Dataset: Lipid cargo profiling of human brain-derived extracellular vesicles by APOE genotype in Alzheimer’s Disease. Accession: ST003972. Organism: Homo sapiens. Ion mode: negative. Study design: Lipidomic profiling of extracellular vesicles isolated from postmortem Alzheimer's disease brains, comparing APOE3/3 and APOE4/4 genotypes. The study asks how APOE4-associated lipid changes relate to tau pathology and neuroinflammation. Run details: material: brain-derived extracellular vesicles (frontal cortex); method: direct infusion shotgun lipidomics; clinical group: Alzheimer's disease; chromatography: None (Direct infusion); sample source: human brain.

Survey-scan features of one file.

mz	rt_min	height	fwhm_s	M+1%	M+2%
737.539	0.84	2.9e5	60	-	-
792.534	0.84	2.6e5	61	-	-
767.567	0.84	2.4e5	60	-	-
886.610	0.84	2.1e5	60	-	-
864.573	0.84	2.0e5	59	-	-
762.568	0.84	1.8e5	61	-	-
835.629	0.84	9.6e4	14	52	-
758.536	0.85	3.7e5	61	-	-
813.551	0.85	1.8e5	28	-	-
987.845	0.85	1.5e5	28	-	-
727.510	0.85	1.2e5	9	-	-
772.553	0.85	1.1e5	29	45	-
818.584	0.85	9.8e4	25	-	-
833.556	0.87	1.7e5	60	-	-
972.838	0.92	1.8e5	28	-	-
763.555	0.92	9.6e4	60	-	-
931.522	0.98	1.5e5	59	-	-
713.998	1.15	1.0e5	21	76	-
728.563	1.16	1.2e5	24	-	-
802.525	1.19	1.3e5	21	55	-
786.569	1.20	2.3e5	24	-	-
884.540	1.20	1.6e5	24	-	-
767.522	1.20	1.3e5	25	69	-
849.550	1.21	2.7e5	23	-	-
938.836	1.21	2.0e5	21	-	-
933.656	1.21	1.8e5	20	-	-
801.550	1.21	1.8e5	21	-	-
747.500	1.21	1.4e5	22	-	-
578.276	1.21	1.2e5	21	-	-
862.556	1.21	1.1e5	21	-	-
745.505	1.21	9.6e4	20	-	-
808.552	1.22	3.9e5	21	-	-
972.838	1.22	2.1e5	20	-	-
702.518	1.22	2.0e5	21	-	-
858.524	1.22	1.8e5	20	-	-
813.551	1.22	1.7e5	20	-	-
806.535	1.22	1.6e5	21	-	-
847.556	1.22	1.4e5	20	-	-
842.595	1.22	1.4e5	23	-	-
675.272	1.22	1.3e5	20	-	-
775.534	1.22	1.1e5	21	-	-
729.228	1.22	1.0e5	21	-	-
933.538	1.22	1.0e5	20	62	-
671.269	1.23	5.0e6	21	36	-
836.542	1.23	5.7e5	21	49	-
832.552	1.23	2.4e5	21	-	-
866.594	1.23	2.2e5	21	-	-
759.540	1.23	1.8e5	21	-	-
727.006	1.23	1.6e5	21	-	-
803.566	1.23	1.4e5	24	-	-
708.439	1.23	1.3e5	22	-	-
580.327	1.23	1.3e5	21	-	-
738.504	1.23	1.3e5	21	-	-
835.571	1.23	1.1e5	20	-	-
833.521	1.23	1.1e5	21	-	-
607.364	1.23	1.0e5	20	-	-
804.519	1.23	1.0e5	16	-	-
558.334	1.23	1.0e5	21	-	-
772.552	1.23	9.6e4	20	-	-
724.488	1.24	1.5e5	20	-	-
814.563	1.25	4.7e5	21	-	-
917.661	1.25	3.3e5	21	-	-
883.537	1.25	3.2e5	22	-	-
775.552	1.25	1.8e5	23	-	-
864.652	1.25	1.6e5	23	-	-
655.509	1.25	1.4e5	25	-	-
812.583	1.25	1.2e5	21	-	-
934.668	1.25	9.7e4	20	-	-
766.541	1.26	2.0e5	26	-	-
867.597	1.26	1.2e5	21	-	-
737.496	1.26	1.0e5	21	-	-
773.536	1.27	3.6e5	23	-	-
785.556	1.27	2.9e5	21	-	-
864.573	1.27	1.7e5	20	-	-
712.488	1.27	1.1e5	20	-	-
809.555	1.28	2.0e5	21	-	-
640.349	1.28	1.7e5	21	-	-
764.524	1.28	1.0e5	25	-	-
876.627	1.29	1.7e5	20	54	-
820.515	1.29	1.3e5	21	-	-
768.570	1.29	1.1e5	22	-	-
902.642	1.30	7.1e5	21	-	-
890.641	1.30	6.5e5	21	-	-
784.552	1.30	6.3e5	21	-	-
822.581	1.30	4.8e5	26	-	-
845.650	1.30	3.6e5	26	-	-
839.566	1.30	2.9e5	21	-	-
802.563	1.30	2.7e5	21	-	-
815.567	1.30	2.4e5	21	-	-
878.606	1.30	2.1e5	20	-	-
774.532	1.30	2.1e5	21	-	-
727.549	1.30	1.8e5	23	-	-
908.644	1.30	1.7e5	19	-	-
742.542	1.30	1.6e5	25	-	-
852.578	1.30	1.6e5	21	-	-
793.602	1.30	1.6e5	21	-	-
872.677	1.30	1.4e5	23	61	-
716.526	1.30	1.2e5	16	-	-
727.510	1.30	1.2e5	21	-	-
910.556	1.30	9.9e4	21	-	-
834.532	1.31	2.4e6	21	-	-
886.556	1.31	1.3e6	23	-	-
765.570	1.31	8.4e5	25	45	-
848.547	1.31	5.2e5	21	-	-
905.625	1.31	5.0e5	20	-	-
810.530	1.31	4.5e5	21	47	-
758.536	1.31	3.7e5	21	-	-
857.521	1.31	3.3e5	21	-	-
760.515	1.31	3.3e5	23	49	-
920.653	1.31	3.2e5	20	-	-
904.658	1.31	2.6e5	21	52	-
673.483	1.31	2.0e5	20	-	-
699.499	1.31	1.9e5	21	-	-
558.285	1.31	1.4e5	20	-	-
806.549	1.31	1.3e5	20	-	-
791.560	1.31	1.3e5	21	-	-
749.535	1.31	1.2e5	22	-	-
888.568	1.31	1.0e5	10	-	-
826.519	1.31	9.6e4	29	-	-
918.667	1.31	9.5e4	21	-	-
973.787	1.32	1.2e5	22	66	-
865.657	1.33	1.1e5	23	-	-
879.609	1.33	9.5e4	21	-	-
556.319	1.35	1.4e5	20	-	-
767.545	1.35	1.0e5	10	-	-
837.585	1.36	1.1e5	21	-	-
725.496	1.38	2.0e5	22	-	-
712.990	1.38	1.0e5	18	-	-
818.491	1.40	1.2e5	22	-	-
788.547	1.41	7.4e6	21	46	11
885.552	1.41	2.6e6	21	-	-
888.626	1.41	2.6e6	20	53	-
835.535	1.41	1.7e6	21	-	-
786.532	1.41	1.5e6	21	47	-
768.534	1.41	1.2e6	25	-	-
906.637	1.41	1.1e6	21	60	-
904.621	1.41	9.1e5	21	-	-
844.646	1.41	7.7e5	25	-	-
816.579	1.41	6.9e5	21	48	15
916.658	1.41	6.1e5	21	-	-
838.563	1.41	6.1e5	21	-	-
862.657	1.41	5.9e5	26	68	-
860.641	1.41	5.5e5	25	54	-
892.621	1.41	4.7e5	20	58	-
903.645	1.41	3.8e5	21	-	-
891.646	1.41	3.7e5	20	-	-
847.648	1.41	3.6e5	25	-	-
747.520	1.41	3.4e5	21	-	-
572.483	1.41	3.4e5	23	42	-
820.566	1.41	3.3e5	23	-	-
812.548	1.41	3.3e5	20	-	-
932.653	1.41	3.3e5	21	-	-
863.568	1.41	3.0e5	21	-	-
766.518	1.41	2.8e5	23	-	-
846.552	1.41	2.8e5	21	-	-
918.637	1.41	2.6e5	20	54	-
849.644	1.41	2.4e5	23	-	-
750.547	1.41	2.2e5	25	-	-
762.568	1.41	2.1e5	21	42	-
816.534	1.41	1.9e5	25	-	-
861.552	1.41	1.9e5	23	-	-
725.998	1.41	1.7e5	20	-	-
822.531	1.41	1.5e5	22	-	-
693.473	1.41	1.3e5	22	-	-
787.571	1.41	1.2e5	21	-	-
685.593	1.41	1.1e5	26	-	-
841.582	1.41	1.1e5	23	-	-
824.547	1.42	3.6e5	23	58	-
886.610	1.42	2.2e5	20	53	-
844.565	1.42	1.3e5	23	56	-
659.552	1.42	1.3e5	23	-	-
596.358	1.42	1.1e5	22	-	-
849.664	1.42	1.0e5	20	-	-
780.519	1.42	9.6e4	21	-	-
790.539	1.53	1.1e5	8	-	-
906.637	1.56	1.4e6	4	51	-
890.641	1.56	8.5e5	4	48	-
905.624	1.56	6.9e5	4	-	-
892.621	1.56	5.0e5	5	-	-
726.546	1.56	4.0e5	5	-	-
920.653	1.56	3.8e5	4	57	-
767.567	1.56	3.2e5	4	-	-
737.539	1.56	3.0e5	5	-	-
793.602	1.56	2.2e5	5	-	-
816.534	1.56	2.1e5	5	52	-
864.573	1.56	2.0e5	5	-	-
886.610	1.56	1.9e5	7	-	-
725.998	1.56	1.9e5	4	-	-
876.672	1.56	1.7e5	5	70	-
865.657	1.56	1.6e5	5	-	-
888.568	1.56	1.2e5	5	-	-
713.998	1.56	1.1e5	4	-	-
914.642	1.56	9.8e4	4	-	-
841.582	1.69	1.1e5	17	-	-
630.497	1.69	9.5e4	17	-	-
698.288	1.70	2.4e5	10	-	-
833.556	1.70	1.5e5	10	-	-
857.521	1.71	4.0e5	11	-	-
802.563	1.71	2.5e5	13	-	-
931.522	1.71	1.5e5	20	-	-
675.272	1.71	1.3e5	18	-	-
933.538	1.71	1.0e5	17	-	-
772.552	1.71	1.0e5	16	-	-
708.439	1.72	1.2e5	18	60	-
850.562	1.75	1.3e5	17	-	-
844.565	1.77	1.2e5	19	-	-
699.292	1.77	1.1e5	17	-	-
953.843	1.78	1.3e5	13	-	-
820.515	1.79	1.3e5	11	-	-
738.504	1.81	9.9e4	18	71	101
788.547	1.81	8.6e6	11	46	-
885.552	1.81	3.0e6	11	-	-
834.531	1.81	2.5e6	11	71	25
786.531	1.81	1.8e6	11	-	-
816.579	1.81	7.3e5	10	58	14
814.563	1.81	5.7e5	13	-	-
903.645	1.81	5.5e5	10	51	-
848.546	1.81	4.7e5	11	56	-
891.646	1.81	4.3e5	11	25	-
812.547	1.81	4.1e5	17	49	-
758.536	1.81	4.0e5	18	-	-
808.552	1.81	3.9e5	18	-	-
932.653	1.81	3.9e5	10	68	-
863.568	1.81	3.8e5	10	-	-
572.483	1.81	3.7e5	11	-	-
839.566	1.81	3.6e5	10	-	-
760.515	1.81	3.5e5	18	-	-
883.537	1.81	3.3e5	11	-	-
846.552	1.81	3.0e5	11	-	-
878.606	1.81	2.9e5	12	-	-
832.552	1.81	2.6e5	11	-	-
825.550	1.81	2.5e5	10	35	-
866.594	1.81	2.3e5	13	59	27
909.552	1.81	2.2e5	17	-	-
876.627	1.81	2.0e5	16	56	-
742.542	1.81	1.7e5	20	-	-
842.595	1.81	1.6e5	6	-	-
852.578	1.81	1.6e5	10	-	-
747.500	1.81	1.4e5	11	-	-
712.488	1.81	1.3e5	7	92	-
684.609	1.81	1.1e5	10	-	-
763.555	1.81	1.1e5	18	-	-
574.480	1.81	1.1e5	20	-	-
759.520	1.81	1.0e5	11	-	-
787.571	1.81	1.0e5	11	-	-
794.549	1.82	3.8e6	11	47	29
888.626	1.82	3.3e6	10	51	-
600.514	1.82	2.6e6	11	40	29
906.637	1.82	1.6e6	10	50	14
768.534	1.82	1.4e6	11	48	34
765.570	1.82	1.2e6	7	45	25
904.621	1.82	1.2e6	11	54	-
682.593	1.82	8.9e5	11	43	26
844.646	1.82	8.6e5	11	53	22
862.657	1.82	8.1e5	11	56	32
860.641	1.82	7.6e5	10	55	19
916.658	1.82	7.4e5	11	-	-
628.546	1.82	6.5e5	13	46	-
822.581	1.82	6.3e5	11	49	35
892.621	1.82	6.1e5	6	54	14
598.499	1.82	6.0e5	11	41	31
847.648	1.82	5.4e5	11	16	60
747.520	1.82	4.2e5	11	-	-
766.518	1.82	4.1e5	11	39	-
586.498	1.82	4.0e5	13	34	23
820.566	1.82	3.9e5	11	-	-
848.641	1.82	3.8e5	6	85	24
785.555	1.82	3.5e5	13	-	-
918.637	1.82	3.0e5	11	-	-
792.534	1.82	2.9e5	13	52	-
886.610	1.82	2.4e5	10	-	-
726.503	1.82	2.3e5	16	56	-
725.496	1.82	2.3e5	19	-	-
629.493	1.82	2.3e5	13	-	-
793.602	1.82	2.2e5	6	51	-
921.656	1.82	2.2e5	11	-	-
762.523	1.82	2.1e5	12	32	-
657.525	1.82	2.0e5	13	55	-
858.662	1.82	1.9e5	13	58	-
791.559	1.82	1.8e5	7	65	-
874.657	1.82	1.7e5	17	58	-
806.549	1.82	1.7e5	7	-	-
751.550	1.82	1.4e5	13	53	-
738.542	1.82	1.4e5	7	-	-
680.513	1.82	1.4e5	13	-	-
656.577	1.82	1.3e5	18	-	-
744.557	1.82	1.3e5	21	-	-
807.539	1.82	1.2e5	9	-	-
818.534	1.82	1.2e5	15	34	-
892.536	1.82	1.1e5	7	-	-
809.518	1.82	1.1e5	18	-	-
822.564	1.82	1.0e5	19	-	-
631.546	1.82	9.9e4	13	-	-
739.535	1.82	9.7e4	6	-	-
778.579	1.86	1.4e5	20	-	-
776.562	1.86	1.1e5	16	-	-
673.265	1.87	1.6e6	18	36	-
886.556	1.87	1.5e6	18	27	9
790.555	1.87	9.1e5	16	-	-
890.641	1.87	8.0e5	16	-	-
902.642	1.87	7.8e5	7	-	-
787.535	1.87	7.6e5	7	-	-
784.552	1.87	6.5e5	7	-	-
838.563	1.87	6.0e5	7	-	-
701.515	1.87	4.8e5	17	40	11
810.531	1.87	4.5e5	18	-	-
773.536	1.87	3.7e5	20	39	-
917.661	1.87	3.6e5	7	-	-
840.578	1.87	2.3e5	18	-	-
700.530	1.87	2.2e5	20	-	-
864.573	1.87	2.0e5	20	-	-
630.542	1.87	1.9e5	6	-	-
679.509	1.87	1.8e5	22	-	-
759.540	1.87	1.8e5	18	-	-
748.526	1.87	1.7e5	6	-	-
761.519	1.87	1.7e5	7	-	-
727.511	1.87	1.2e5	12	66	-
696.608	1.87	1.1e5	18	48	-
792.939	1.87	1.1e5	6	-	-
777.567	1.87	1.0e5	18	-	-
824.548	1.88	3.4e5	7	-	-
771.520	1.88	1.6e5	7	-	-
806.535	1.88	1.6e5	7	-	-
558.285	1.88	1.5e5	9	30	-
564.331	1.88	1.4e5	6	-	-
723.983	1.88	1.1e5	5	-	-
578.276	1.88	1.1e5	5	-	-
786.531	1.89	1.5e6	6	-	-
920.653	1.89	3.5e5	6	-	-
800.547	1.89	3.0e5	7	49	-
836.582	1.89	2.3e5	7	47	-
972.838	1.89	2.2e5	25	-	-
861.552	1.89	2.0e5	7	65	-
673.483	1.89	1.9e5	6	-	-
938.836	1.89	1.8e5	20	-	-
724.488	1.89	1.7e5	5	94	-
821.569	1.89	1.7e5	15	-	-
699.499	1.89	1.6e5	6	-	-
941.808	1.89	1.5e5	19	-	-
847.555	1.89	1.4e5	7	-	-
582.285	1.89	1.4e5	6	-	-
810.568	1.89	1.4e5	6	42	-
803.566	1.89	1.3e5	17	-	-
905.660	1.89	1.3e5	18	-	-
887.614	1.89	1.1e5	17	-	-
713.998	1.89	1.1e5	12	-	-
914.642	1.89	1.0e5	18	58	-
986.841	1.90	1.5e6	32	18	-
886.848	1.90	5.5e5	19	19	-
725.998	1.90	1.7e5	5	-	-
852.845	1.91	1.2e5	19	-	-
556.319	1.91	1.2e5	16	-	-
563.337	1.91	1.1e5	6	-	-
686.272	1.91	1.0e5	16	-	-
791.544	1.95	1.2e5	3	-	-
791.560	2.08	1.1e5	4	-	-
812.584	2.08	1.3e5	6	-	-
792.939	2.08	9.6e4	7	-	-
932.653	2.12	3.0e5	3	-	-
879.609	2.12	9.6e4	3	-	-
920.849	2.13	4.1e5	30	-	-
565.441	2.13	2.4e5	6	-	-
806.549	2.13	1.6e5	3	-	-
788.547	2.28	8.2e6	4	47	11
671.270	2.28	5.9e6	4	36	35
794.549	2.28	3.2e6	12	48	34
885.553	2.28	3.2e6	4	53	17
888.627	2.28	2.9e6	3	55	-
834.532	2.28	2.8e6	4	72	-
786.532	2.28	1.8e6	4	47	-
906.637	2.28	1.3e6	3	53	-
904.622	2.28	1.0e6	3	50	-
902.643	2.28	8.3e5	4	52	29
682.593	2.28	8.0e5	12	48	26
816.579	2.28	7.8e5	4	48	-
784.552	2.28	6.9e5	10	42	-
838.563	2.28	6.9e5	4	46	-
916.658	2.28	6.7e5	3	57	13
862.657	2.28	6.0e5	12	50	28
814.564	2.28	5.7e5	4	47	-
810.531	2.28	5.5e5	8	47	-
848.547	2.28	5.1e5	12	56	24
701.515	2.28	4.9e5	4	40	-
758.537	2.28	4.4e5	4	38	-
892.622	2.28	4.4e5	4	52	16
773.537	2.28	4.4e5	3	30	20
726.546	2.28	4.2e5	10	45	-
770.532	2.28	4.1e5	8	30	-
808.552	2.28	4.0e5	8	48	29
760.516	2.28	3.9e5	4	42	16
747.521	2.28	3.7e5	4	54	-
812.548	2.28	3.6e5	10	49	-
857.521	2.28	3.6e5	4	52	-
932.653	2.28	3.4e5	4	52	26
800.547	2.28	3.3e5	4	-	-
572.483	2.28	3.2e5	16	38	-
920.654	2.28	3.1e5	4	-	-
750.547	2.28	3.0e5	3	52	22
883.537	2.28	2.9e5	10	59	-
820.566	2.28	2.8e5	13	-	-
